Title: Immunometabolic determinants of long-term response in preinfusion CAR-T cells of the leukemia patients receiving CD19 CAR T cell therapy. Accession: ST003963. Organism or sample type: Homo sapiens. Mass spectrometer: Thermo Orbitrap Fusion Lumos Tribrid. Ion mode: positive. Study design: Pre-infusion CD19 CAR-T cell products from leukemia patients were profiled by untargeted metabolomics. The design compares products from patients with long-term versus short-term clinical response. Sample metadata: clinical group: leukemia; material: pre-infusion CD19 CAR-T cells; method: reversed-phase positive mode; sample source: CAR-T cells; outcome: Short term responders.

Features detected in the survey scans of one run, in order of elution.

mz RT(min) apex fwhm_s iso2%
171.076 12.87 4.2e5 131 -
145.097 12.87 3.5e5 100 -
132.121 12.87 1.9e5 134 -
124.087 12.88 6.7e5 3 -
197.103 12.88 3.6e5 13 -
137.071 12.88 1.7e5 11 -
127.087 12.89 9.5e5 20 -
173.128 12.89 7.4e5 63 -
113.107 12.89 5.8e5 9 -
157.097 12.89 4.3e5 133 -
125.071 12.89 3.4e5 125 -
115.087 12.90 6.3e5 5 -
155.082 12.90 4.6e5 132 -
185.092 12.90 4.6e5 72 -
187.108 12.90 4.0e5 116 -
129.066 12.90 3.9e5 39 -
114.055 12.90 3.7e5 24 -
126.055 12.90 3.5e5 20 -
201.123 12.90 2.7e5 39 -
145.134 12.90 2.5e5 130 -
176.972 12.94 5.0e5 63 -
137.987 12.94 3.6e5 16 -
156.966 12.94 3.5e5 77 -
167.013 12.94 2.1e5 25 -
154.967 12.94 1.7e5 29 -
130.966 12.95 7.6e5 10 -
125.986 12.95 7.1e5 22 -
169.977 12.95 5.7e5 22 -
199.988 12.95 2.8e5 22 -
223.988 12.95 2.5e5 119 -
143.997 12.95 2.3e5 119 -
115.087 12.96 4.9e5 6 -
171.993 12.96 4.2e5 22 -
143.040 12.96 3.1e5 24 -
145.035 12.96 2.1e5 51 -
303.884 12.96 1.8e5 28 -
139.988 12.97 2.2e5 45 -
130.008 12.98 5.1e5 5 -
148.977 12.98 2.4e5 66 -
172.977 12.99 4.0e5 75 -
131.974 13.00 1.7e5 77 -
462.147 13.02 4.4e5 114 -
115.086 13.03 4.4e5 6 -
113.107 13.07 4.9e5 4 -
127.087 13.07 4.7e5 14 -
120.024 13.07 3.5e5 10 -
130.050 13.07 2.8e5 31 -
128.951 13.11 9.9e5 30 -
113.034 13.11 3.2e5 26 -
130.966 13.15 7.1e5 6 -
126.055 13.17 3.4e5 13 -
137.132 13.18 3.9e5 28 -
120.024 13.18 3.3e5 5 -
102.013 13.18 1.8e5 85 -
148.019 13.18 1.8e5 90 -
158.003 13.19 1.1e6 119 -
130.966 13.22 7.1e5 9 -
114.055 13.24 3.8e5 4 -
113.107 13.25 5.0e5 9 -
186.956 13.26 1.0e6 119 -
114.971 13.26 4.1e5 32 -
159.965 13.26 1.7e5 65 -
125.036 13.27 4.1e5 39 -
114.055 13.29 3.5e5 2 -
113.034 13.30 4.0e5 13 -
120.024 13.30 3.7e5 25 -
463.147 13.32 1.9e5 69 -
130.050 13.34 4.1e5 15 -
113.107 13.35 5.0e5 6 -
130.050 13.37 4.0e5 3 -
126.055 13.39 3.8e5 15 -
130.966 13.41 6.7e5 33 -
124.039 13.41 4.8e5 54 -
167.090 13.41 2.5e5 102 -
113.107 13.42 5.7e5 6 -
127.075 13.42 1.9e5 42 -
128.951 13.44 8.8e5 3 -
125.986 13.47 5.5e5 20 -
130.050 13.48 4.8e5 5 -
113.034 13.48 4.4e5 10 -
128.071 13.48 2.2e5 131 -
130.050 13.51 4.4e5 4 -
128.951 13.52 8.1e5 3 -
130.008 13.52 6.0e5 32 -
139.050 13.54 2.9e5 32 -
114.055 13.55 4.2e5 16 -
137.132 13.56 5.8e5 23 -
129.066 13.56 4.5e5 20 -
113.034 13.57 5.5e5 4 -
126.055 13.57 3.9e5 10 -
128.019 13.57 2.4e5 25 -
128.951 13.60 7.9e5 11 -
130.050 13.60 4.8e5 3 -
159.969 13.61 6.0e5 111 -
127.039 13.61 3.9e5 36 -
111.055 13.61 3.4e5 63 -
113.107 13.62 5.9e5 10 -
125.036 13.62 4.1e5 17 -
170.081 13.62 4.0e5 129 -
114.971 13.62 3.9e5 87 -
236.939 13.62 2.7e5 119 -
178.283 13.62 1.9e5 4 -
131.052 13.65 2.9e5 50 -
132.004 13.67 2.3e5 97 -
242.202 13.68 3.0e5 135 -
181.159 13.68 2.6e5 127 -
137.059 13.68 2.2e5 129 -
139.963 13.68 2.0e5 99 -
137.132 13.69 6.6e5 10 -
137.071 13.69 1.8e5 17 -
113.107 13.70 4.9e5 5 -
125.036 13.71 4.1e5 8 -
139.050 13.71 3.2e5 13 -
200.972 13.72 4.4e5 119 -
128.951 13.75 6.3e5 2 -
244.246 13.75 2.2e5 71 -
137.132 13.78 6.3e5 4 -
125.986 13.78 5.4e5 6 -
125.036 13.80 4.0e5 2 -
178.285 13.80 2.1e5 16 -
130.050 13.81 5.7e5 13 -
329.005 13.82 5.8e5 148 -
113.034 13.82 5.6e5 15 -
129.066 13.82 4.6e5 22 -
137.065 13.82 3.4e5 149 -
473.441 13.83 1.8e5 18 -
115.087 13.84 4.5e5 6 -
130.008 13.85 5.5e5 14 -
131.052 13.85 3.3e5 8 -
113.964 13.88 1.4e6 3 -
137.132 13.88 7.5e5 5 -
113.034 13.88 5.2e5 9 -
139.050 13.90 3.3e5 12 -
124.039 13.91 5.9e5 25 -
429.089 13.91 5.1e5 100 -
111.055 13.91 3.6e5 75 -
137.132 13.92 6.9e5 2 -
125.036 13.93 4.0e5 11 -
125.986 13.94 5.0e5 16 -
123.117 13.95 2.3e5 58 -
178.285 13.97 2.3e5 8 -
122.019 13.97 1.9e5 104 -
130.966 13.98 5.3e5 56 -
137.132 13.99 7.2e5 4 -
130.008 13.99 5.2e5 9 -
184.986 13.99 2.4e5 104 -
110.060 14.00 1.8e5 132 -
113.034 14.01 5.2e5 4 -
327.008 14.02 5.9e5 144 -
139.075 14.02 2.9e5 130 -
159.076 14.02 1.7e5 132 -
124.039 14.04 5.4e5 4 -
145.068 14.04 4.9e5 110 -
125.036 14.04 4.8e5 4 -
131.052 14.04 3.4e5 13 -
169.122 14.04 1.7e5 127 -
130.050 14.06 5.9e5 6 -
113.034 14.07 5.9e5 5 -
113.107 14.08 5.6e5 4 -
125.036 14.08 4.9e5 3 -
115.087 14.08 4.8e5 10 -
143.070 14.08 1.7e5 60 -
127.075 14.09 2.3e5 86 -
130.050 14.11 6.2e5 9 -
141.066 14.12 7.4e5 129 -
114.055 14.12 4.9e5 15 -
131.052 14.13 3.3e5 7 -
178.285 14.13 2.7e5 7 -
113.964 14.14 1.3e6 4 -
447.118 14.14 5.1e5 100 -
129.066 14.14 5.0e5 31 -
137.132 14.15 8.5e5 2 -
114.055 14.15 5.0e5 2 -
130.008 14.15 4.7e5 11 -
109.101 14.15 3.4e5 64 -
169.086 14.15 2.0e5 130 -
235.169 14.16 3.1e5 116 -
113.034 14.17 5.6e5 4 -
164.057 14.17 1.7e5 130 -
135.945 14.18 5.5e5 34 -
153.091 14.18 2.5e5 131 -
473.442 14.18 2.2e5 26 -
121.101 14.18 1.9e5 100 -
126.055 14.22 4.5e5 4 -
114.055 14.22 4.5e5 4 -
127.050 14.22 2.4e5 102 -
125.060 14.22 2.1e5 104 -
113.034 14.24 5.9e5 4 -
130.050 14.24 5.6e5 7 -
173.092 14.24 3.5e5 133 -
137.132 14.25 8.6e5 7 -
226.043 14.25 1.7e5 27 -
169.035 14.26 2.3e5 75 -
125.036 14.27 4.4e5 2 -
113.964 14.28 1.3e6 11 -
113.034 14.28 5.9e5 2 -
130.008 14.29 4.2e5 7 -
125.986 14.31 4.7e5 28 -
114.055 14.31 4.7e5 8 -
143.034 14.31 2.3e5 77 -
137.071 14.31 1.7e5 7 -
128.019 14.32 3.2e5 46 -
301.059 14.33 3.8e5 66 -
359.029 14.33 2.9e5 81 -
115.087 14.34 4.7e5 13 -
503.108 14.35 3.4e5 91 -
163.148 14.35 1.8e5 127 -
137.132 14.38 8.1e5 8 -
113.107 14.38 6.1e5 4 -
126.136 14.38 2.0e5 137 -
143.082 14.39 1.3e6 131 -
130.050 14.39 5.5e5 4 -
178.282 14.39 2.3e5 13 -
199.169 14.40 7.9e5 131 -
135.945 14.40 5.3e5 9 -
128.951 14.40 5.0e5 31 -
143.107 14.40 1.7e5 80 -
130.050 14.42 5.9e5 2 -
128.019 14.42 3.2e5 31 -
125.036 14.43 4.9e5 10 -
155.107 14.43 1.8e5 119 -
113.107 14.44 5.3e5 8 -
130.008 14.44 4.2e5 6 -
107.950 14.44 2.1e5 70 -
113.964 14.45 1.2e6 5 -
113.034 14.45 5.9e5 7 -
113.023 14.46 1.9e5 73 -
225.043 14.47 1.1e6 74 -
283.030 14.47 6.3e5 74 -
114.055 14.47 4.9e5 8 -
473.441 14.47 2.5e5 33 -
113.964 14.48 1.2e6 11 -
373.081 14.48 1.1e6 74 -
282.051 14.48 2.5e5 74 -
375.096 14.49 5.9e5 73 -
371.074 14.49 3.3e5 82 -
139.050 14.50 3.6e5 36 -
142.050 14.51 2.0e5 107 -
283.048 14.53 1.9e5 67 -
135.945 14.54 5.3e5 4 -
178.284 14.55 3.4e5 7 -
153.066 14.55 2.2e5 133 -
130.050 14.56 5.4e5 9 -
126.055 14.56 4.8e5 23 -
286.989 14.56 1.8e5 74 -
113.107 14.57 5.3e5 7 -
115.087 14.58 4.8e5 14 -
114.055 14.58 4.3e5 3 -
167.107 14.58 2.6e5 132 -
153.127 14.59 8.8e5 98 -
113.034 14.59 6.5e5 6 -
593.158 14.59 2.2e5 91 -
115.039 14.59 2.1e5 74 -
359.064 14.59 1.9e5 57 -
135.080 14.59 1.7e5 82 -
224.063 14.60 9.8e5 70 -
137.132 14.60 8.4e5 12 -
358.068 14.60 6.7e5 75 -
115.050 14.60 3.5e5 103 -
118.943 14.60 3.4e5 57 -
281.051 14.61 1.4e6 74 -
227.219 14.61 1.1e6 66 -
225.061 14.61 8.1e5 68 -
127.039 14.62 5.2e5 76 -
374.081 14.62 3.8e5 66 -
137.132 14.63 8.2e5 4 -
149.045 14.64 8.0e5 100 -
125.986 14.64 5.1e5 18 -
129.066 14.64 4.7e5 25 -
130.008 14.64 4.7e5 17 -
331.002 14.64 2.4e5 132 -
430.089 14.64 2.3e5 68 -
446.121 14.65 7.9e5 104 -
115.086 14.65 4.5e5 5 -
141.091 14.65 2.2e5 125 -
113.964 14.66 1.2e6 9 -
109.101 14.66 4.1e5 42 -
182.962 14.68 1.7e5 112 -
113.034 14.69 6.6e5 17 -
135.117 14.70 2.6e5 103 -
110.009 14.70 2.4e5 87 -
152.071 14.71 1.9e5 129 -
135.945 14.72 5.9e5 11 -
139.050 14.72 3.5e5 7 -
125.056 14.72 1.9e5 114 -
111.080 14.72 1.7e5 106 -
130.050 14.73 5.4e5 6 -
229.002 14.73 3.2e5 66 -
129.127 14.73 2.0e5 88 -
227.022 14.74 5.5e5 68 -
371.129 14.74 3.4e5 74 -
183.174 14.74 2.1e5 93 -
112.039 14.74 2.0e5 101 -
139.112 14.75 2.8e5 110 -
114.055 14.76 4.5e5 6 -
131.052 14.76 3.6e5 40 -
151.112 14.76 1.8e5 57 -
389.112 14.77 5.9e5 112 -
135.945 14.77 5.6e5 5 -
167.055 14.77 5.4e5 98 -
144.066 14.77 2.8e5 128 -
521.137 14.77 2.6e5 82 -
111.044 14.77 1.8e5 92 -
113.107 14.78 6.1e5 5 -
132.065 14.78 4.2e5 119 -
145.050 14.78 3.3e5 85 -
139.050 14.79 3.3e5 5 -
137.132 14.80 8.4e5 3 -
197.154 14.80 3.0e5 134 -
125.096 14.80 2.1e5 103 -
157.061 14.80 2.0e5 104 -
125.071 14.81 2.6e5 9 -
371.079 14.81 2.6e5 24 -
157.122 14.81 1.7e5 83 -
125.036 14.82 5.0e5 12 -
139.982 14.83 1.1e6 117 -
138.055 14.83 2.7e5 126 -
113.060 14.83 2.5e5 88 -
519.139 14.84 7.9e5 96 -
171.138 14.84 2.5e5 126 -
113.107 14.85 5.0e5 4 -
115.087 14.85 4.9e5 13 -
375.078 14.85 2.4e5 76 -
185.154 14.85 1.8e5 125 -
113.964 14.86 1.1e6 6 -
137.132 14.86 8.2e5 4 -
268.978 14.86 5.9e5 74 -
135.945 14.86 5.8e5 4 -
285.010 14.86 5.2e5 74 -
163.940 14.86 3.9e5 65 -
178.283 14.86 3.2e5 5 -
107.086 14.86 2.4e5 102 -
130.050 14.88 5.4e5 5 -
125.036 14.88 4.3e5 4 -
139.050 14.89 3.2e5 5 -
151.024 14.89 2.2e5 91 -
123.080 14.89 2.1e5 128 -
137.071 14.89 1.8e5 5 -
